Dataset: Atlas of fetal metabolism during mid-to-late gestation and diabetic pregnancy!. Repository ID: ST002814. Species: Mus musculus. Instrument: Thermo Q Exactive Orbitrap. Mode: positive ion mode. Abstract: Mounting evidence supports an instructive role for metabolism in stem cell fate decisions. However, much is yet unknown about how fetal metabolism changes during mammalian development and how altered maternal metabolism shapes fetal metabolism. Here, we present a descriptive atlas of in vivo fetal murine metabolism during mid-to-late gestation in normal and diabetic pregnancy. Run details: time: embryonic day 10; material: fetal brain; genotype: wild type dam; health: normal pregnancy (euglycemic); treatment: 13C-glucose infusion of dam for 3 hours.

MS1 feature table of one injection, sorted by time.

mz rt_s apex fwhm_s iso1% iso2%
192.049 600 1.5e5 17 - -
404.023 600 8.7e4 23 - -
538.165 600 8.5e4 20 22 -
186.999 600 4.4e4 30 - -
262.138 600 3.5e4 27 - -
240.924 600 3.1e4 23 - -
204.026 600 2.3e4 17 - -
330.071 600 2.0e4 44 - -
164.008 600 2.0e4 50 - -
332.052 600 1.8e4 47 - -
300.982 600 1.6e4 34 - -
222.196 600 1.3e4 43 - -
218.149 600 1.3e4 30 - -
340.079 603 1.0e5 20 - -
395.084 603 4.9e4 20 - -
366.149 603 4.3e4 20 - -
208.190 603 1.5e4 91 - -
315.157 607 2.1e5 46 13 6
212.176 607 5.9e4 27 - -
212.009 607 4.9e4 39 - -
74.097 607 4.2e4 36 - -
342.200 607 3.3e4 102 - -
291.081 607 3.1e4 17 - -
358.198 607 2.5e4 13 - -
710.791 607 2.1e4 44 - -
261.120 607 1.9e4 30 - -
156.101 607 1.8e4 482 - -
156.083 607 1.8e4 20 - -
749.077 607 1.7e4 20 - -
129.102 607 1.6e4 20 - -
229.153 607 9.7e3 23 - -
137.064 607 9.0e3 37 - -
244.226 607 7.4e3 27 - -
308.080 610 1.2e5 16 33 -
669.076 610 1.1e5 16 39 47
172.115 610 1.1e5 138 - -
194.117 610 1.0e5 552 - -
250.050 610 8.8e4 27 - -
399.142 610 8.7e4 20 - -
238.037 610 8.6e4 16 - -
